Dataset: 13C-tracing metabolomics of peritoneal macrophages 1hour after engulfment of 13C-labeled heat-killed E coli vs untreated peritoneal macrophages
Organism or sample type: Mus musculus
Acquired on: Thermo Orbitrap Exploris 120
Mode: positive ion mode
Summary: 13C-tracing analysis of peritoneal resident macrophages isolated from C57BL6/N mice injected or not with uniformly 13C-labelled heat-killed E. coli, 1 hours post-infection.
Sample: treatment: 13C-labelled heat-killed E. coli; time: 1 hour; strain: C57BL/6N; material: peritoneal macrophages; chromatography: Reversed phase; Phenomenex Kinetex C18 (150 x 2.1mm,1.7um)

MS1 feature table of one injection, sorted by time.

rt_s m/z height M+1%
226 406.748 5.6e5 -
226 117.025 4.5e5 -
226 420.277 4.1e5 -
226 379.752 3.9e5 -
226 410.751 3.7e5 -
226 131.035 1.2e6 -
226 398.766 8.2e5 -
226 471.246 6.6e5 55
226 137.038 5.6e5 -
226 407.346 3.5e5 -
226 128.951 3.3e5 -
227 200.000 1.1e6 -
227 402.735 8.1e5 -
227 352.291 8.1e5 52
227 386.732 7.0e5 54
227 786.890 5.9e5 -
227 432.257 4.8e5 -
227 357.302 3.8e5 -
227 100.932 3.5e5 -
227 470.739 3.2e5 -
227 378.745 3.2e5 -
227 119.536 2.8e5 -
227 449.726 1.2e6 49
227 182.980 9.3e5 -
227 157.974 8.8e5 -
227 379.251 8.2e5 -
227 415.763 7.1e5 -
227 429.715 7.0e5 -
227 394.242 6.3e5 -
227 413.780 4.7e5 -
227 443.757 4.3e5 -
227 272.914 4.3e5 -
227 420.290 3.7e5 -
227 421.278 3.7e5 -
227 408.727 3.4e5 -
227 433.298 3.4e5 -
227 206.018 3.0e5 -
227 525.264 2.9e5 -
227 119.029 9.2e5 -
227 459.246 4.4e5 -
227 484.268 3.5e5 -
227 164.994 2.6e5 -
227 142.959 1.2e6 -
227 213.946 9.4e5 -
227 422.743 8.1e5 71
227 378.243 6.2e5 -
227 470.238 5.8e5 -
227 422.273 5.7e5 -
227 445.735 4.0e5 -
227 72.937 3.9e5 -
227 119.025 3.6e5 -
227 196.994 3.5e5 -
227 119.086 3.0e5 -
227 505.749 2.8e5 -
228 288.889 6.2e5 -
228 122.964 5.6e5 -
228 264.873 4.2e5 -
228 156.994 3.1e5 -
228 442.313 3.0e5 -
228 311.133 2.9e5 -
228 140.981 2.5e5 -
228 359.819 9.2e5 -
228 98.016 7.8e5 -
228 443.256 6.7e5 -
228 421.735 5.1e5 70
228 133.033 4.0e5 -
228 115.979 3.2e5 -
228 119.515 3.0e5 -
228 403.743 2.9e5 -
228 140.951 2.6e5 -
228 90.005 1.1e6 -
228 429.213 7.6e5 -
228 137.000 2.8e5 -
228 101.010 2.7e5 -
228 354.932 2.7e5 -
228 107.020 9.0e5 -
228 246.862 7.1e5 -
228 300.921 4.9e5 -
228 414.282 4.8e5 -
228 206.020 4.3e5 -
228 277.860 4.2e5 -
228 125.536 3.5e5 -
228 170.961 2.9e5 -
229 199.975 1.1e6 -
229 119.029 9.5e5 -
229 139.041 8.2e5 -
229 155.987 7.9e5 -
229 107.518 6.5e5 -
229 259.894 5.3e5 -
229 213.983 4.6e5 -
229 201.976 4.5e5 -
229 96.961 4.0e5 -
229 433.819 3.7e5 -
229 241.884 3.7e5 -
229 295.871 3.5e5 -
229 498.205 3.0e5 -
229 318.792 3.0e5 -
229 67.996 3.0e5 -
229 316.891 2.5e5 -
229 169.977 6.6e5 -
229 299.913 5.6e5 -
229 234.460 3.8e5 -
229 289.893 2.6e5 -
229 113.518 2.4e5 -
229 199.000 1.9e5 -
229 137.988 1.1e6 -
229 172.006 1.1e6 -
229 303.904 7.6e5 -
229 320.884 6.1e5 -
229 125.964 5.2e5 -
229 105.520 5.2e5 -
229 131.023 4.9e5 -
229 91.009 4.7e5 -
229 101.012 3.9e5 -
229 199.029 3.7e5 -
229 405.824 3.2e5 -
229 193.504 2.8e5 -
229 250.973 2.2e5 -
229 261.465 2.1e5 -
230 125.530 1.3e6 -
230 112.528 8.8e5 -
230 117.530 6.4e5 -
230 77.001 6.1e5 -
230 165.983 6.1e5 -
230 396.903 5.9e5 -
230 247.943 4.2e5 -
230 224.992 3.0e5 -
230 78.500 2.9e5 -
230 214.004 2.1e5 -
230 149.988 1.2e6 -
230 183.982 9.2e5 -
230 168.999 5.4e5 -
230 166.991 5.3e5 -
230 157.006 3.7e5 -
230 132.975 3.4e5 -
230 464.722 2.9e5 -
230 249.939 2.7e5 -
230 154.967 7.2e5 -
230 129.979 5.0e5 -
230 150.996 4.9e5 -
230 82.022 2.4e5 -
230 524.371 2.3e5 -
230 157.989 1.9e5 -
230 108.023 7.7e5 -
230 163.965 1.9e5 -
230 92.504 1.6e5 -
231 91.028 2.7e5 -
231 70.013 2.6e5 -
231 166.004 2.4e5 -
231 178.991 1.2e6 -
231 105.016 8.2e5 -
231 161.494 4.3e5 -
231 96.961 3.7e5 -
231 154.979 2.7e5 -
231 221.994 2.1e5 -
231 141.983 8.2e5 -
231 89.011 5.4e5 -
231 127.972 4.0e5 -
231 252.400 2.4e5 -
231 290.913 1.7e5 -
231 131.035 8.0e5 -
231 182.991 6.4e5 -
231 181.996 5.6e5 -
231 132.978 2.5e5 -
231 206.020 2.4e5 -
231 138.980 2.3e5 -
231 345.931 2.0e5 -
231 277.905 1.9e5 -
231 199.949 1.6e5 -
232 154.994 5.1e5 -
232 191.001 3.3e5 -
232 481.982 3.2e5 -
232 114.961 2.0e5 -
232 193.989 1.9e5 -
232 157.989 1.7e5 -
232 169.658 1.5e5 -
232 133.927 1.2e5 -
232 78.999 2.3e5 -
232 99.015 2.0e5 -
232 102.509 1.6e5 -
232 104.030 3.1e5 -
232 140.041 1.3e5 -
232 247.468 2.5e5 -
232 123.040 2.5e5 -
232 83.536 2.0e5 -
232 89.512 1.4e5 -
232 119.957 1.3e5 -
232 206.020 1.3e5 -
232 173.960 1.1e5 -
232 111.985 9.9e4 -
233 154.987 4.5e5 -
233 94.547 1.7e5 -
233 170.961 1.6e5 -
233 328.909 1.3e5 -
233 275.938 1.3e5 -
233 182.496 1.2e5 -
233 197.992 7.6e4 -
233 98.016 4.0e5 -
233 138.495 1.9e5 -
233 89.498 1.1e5 -
233 138.480 6.6e5 -
233 97.969 2.6e5 -
233 172.991 1.7e5 -
233 96.011 1.5e5 -
234 91.009 1.6e5 -
234 133.530 1.6e5 -
234 174.957 1.3e5 -
234 78.500 1.7e5 -
234 160.964 1.4e5 -
234 264.873 1.2e5 -
234 153.998 7.8e4 -
234 131.035 3.6e5 -
234 249.957 1.3e5 -
234 167.013 9.1e5 -
234 174.953 5.5e5 -
234 149.988 5.2e5 -
234 346.009 3.6e5 -
234 486.961 2.4e5 -
234 121.966 2.3e5 -
234 182.981 2.3e5 -
234 168.484 1.6e5 -
234 235.960 1.6e5 -
234 233.470 1.2e5 -
234 140.991 7.7e4 -
234 467.746 6.7e4 -
235 92.504 1.6e5 -
235 158.993 1.1e5 -
235 97.992 1.1e5 -
235 169.046 1.0e5 -
235 112.520 5.5e5 -
235 441.189 8.4e4 -
235 199.181 8.4e4 -
235 499.993 8.1e4 -
235 188.457 8.1e4 -
235 131.534 1.3e6 -
235 174.957 1.1e5 -
235 165.994 8.0e4 -
235 114.517 6.5e4 -
235 158.003 1.2e6 -
235 131.035 2.4e5 -
235 154.486 1.4e5 -
235 355.876 7.7e4 -
235 193.999 7.5e4 -
235 130.159 7.5e4 -
236 83.038 1.9e5 -
236 170.986 5.6e4 -
236 186.956 9.9e5 -
236 199.988 9.2e5 -
236 101.012 1.1e5 -
236 284.295 7.8e4 -
236 295.227 6.4e4 -
236 176.013 2.9e5 -
236 131.035 2.4e5 -
236 154.986 2.0e5 -
236 261.465 1.1e5 -
236 131.904 8.7e4 -
237 90.507 1.3e6 -
237 115.964 8.5e5 -
237 112.021 8.6e4 -
237 98.514 6.5e5 -
237 110.023 6.3e5 -
237 163.491 1.5e5 -
237 114.961 8.5e4 -
237 115.522 6.4e4 -
237 103.956 6.3e4 -
237 126.987 1.2e5 -
237 74.060 8.8e4 -
237 214.004 7.5e4 -
237 141.962 6.8e4 -
237 186.956 1.3e6 -
237 69.994 9.7e4 -
237 146.961 6.8e4 -
237 120.526 6.0e4 -
237 173.957 6.0e4 -
238 113.967 1.1e5 -
238 363.790 7.5e4 -
238 125.536 7.0e4 -
238 234.957 3.2e5 -
238 133.975 1.9e5 -
238 175.012 1.0e5 -
238 252.973 7.9e4 -
238 101.011 8.6e4 -
238 102.509 6.3e4 -
238 172.995 5.8e4 -
239 158.003 1.1e6 -
239 176.972 1.1e6 -
239 131.035 1.3e5 -
239 174.957 6.2e4 -
239 119.957 6.1e4 -
239 158.964 6.0e4 -
239 196.997 5.8e4 -
239 299.913 2.6e5 -
239 147.970 3.9e5 -
240 113.968 7.9e4 -
240 221.994 7.3e4 -
240 100.033 5.5e4 -
240 98.514 5.0e5 -
240 187.126 6.7e4 -
240 202.509 5.8e4 -
240 176.013 2.4e5 -
240 114.961 6.1e4 -
240 141.051 5.5e4 -
240 116.524 5.2e5 -
240 193.930 1.8e5 -
240 145.985 7.3e4 -
240 194.982 6.7e4 -
240 184.989 5.9e4 -
240 161.050 5.8e4 -
240 219.019 5.5e4 -
241 100.510 1.2e6 -
241 113.017 5.0e5 -
241 156.976 2.0e5 -
241 105.520 1.2e5 -
241 101.012 1.1e5 -
241 113.967 1.1e5 -
241 302.896 8.6e4 -
241 404.816 1.5e5 -
241 275.889 8.0e4 -
241 109.516 7.8e4 -
241 177.974 7.7e4 -
241 114.558 7.6e4 -
241 449.814 7.6e4 -
241 172.995 6.3e4 -
241 174.957 8.4e4 -
241 78.500 7.1e4 -
241 258.886 8.0e4 -
241 238.928 6.9e4 -
241 269.248 5.6e4 -
242 184.961 1.7e5 -
242 149.956 1.2e5 -
242 306.892 8.9e4 -
242 288.919 6.3e4 -
242 100.510 1.2e6 -
242 227.983 3.6e5 -
242 98.016 1.9e5 -
242 177.975 8.0e4 -
242 190.967 7.0e4 -
242 154.475 5.9e4 -
242 68.993 1.0e6 -
242 90.507 7.6e5 -
242 304.892 5.0e5 -
242 211.941 8.5e4 -
242 173.957 5.8e4 -
243 78.500 6.1e4 -
243 102.553 6.2e4 -
243 69.994 5.6e4 -
243 217.998 2.5e5 -
243 197.993 1.7e5 -
243 143.959 9.8e4 -
243 190.004 8.8e4 -
243 111.541 7.5e4 -
243 274.901 7.0e4 -
244 184.986 8.4e5 -
244 201.008 1.9e5 -
244 94.546 1.4e5 -
244 174.977 1.2e5 -
244 111.985 7.2e4 -
244 172.957 9.3e5 -
244 148.977 6.7e5 -
244 190.993 1.2e5 -
244 94.547 1.1e5 -
244 90.507 6.4e5 -
244 204.967 3.9e5 -
244 303.884 1.7e5 -
244 169.046 6.3e4 -
244 119.014 4.4e5 -
245 159.965 2.9e5 20
245 217.003 8.6e4 -
245 68.993 7.1e5 -
245 276.897 3.7e5 -
245 119.029 1.3e5 -
245 187.957 6.4e4 -
245 156.966 4.9e5 -
245 154.993 1.7e5 -
245 98.016 1.2e5 -
245 78.999 9.2e4 -
245 182.990 7.8e4 -
246 200.991 1.6e5 -
246 187.960 1.1e5 -
246 110.523 8.6e4 -
246 117.935 7.9e4 -
246 294.863 1.9e5 -
246 162.998 1.9e5 -
246 169.998 1.1e5 -
246 158.958 7.0e4 -
246 115.964 4.5e5 -
247 158.003 8.1e5 -
247 130.967 6.9e5 -
247 68.993 6.7e5 -
247 159.962 1.8e5 -
247 143.959 7.7e4 -
247 172.996 7.5e4 -
248 156.991 3.7e5 -
248 174.957 6.3e4 -
248 68.993 4.6e5 -
248 158.003 8.2e5 -
249 90.507 4.2e5 -
249 172.996 5.9e4 -
249 119.029 1.1e5 -
251 98.016 9.1e4 -
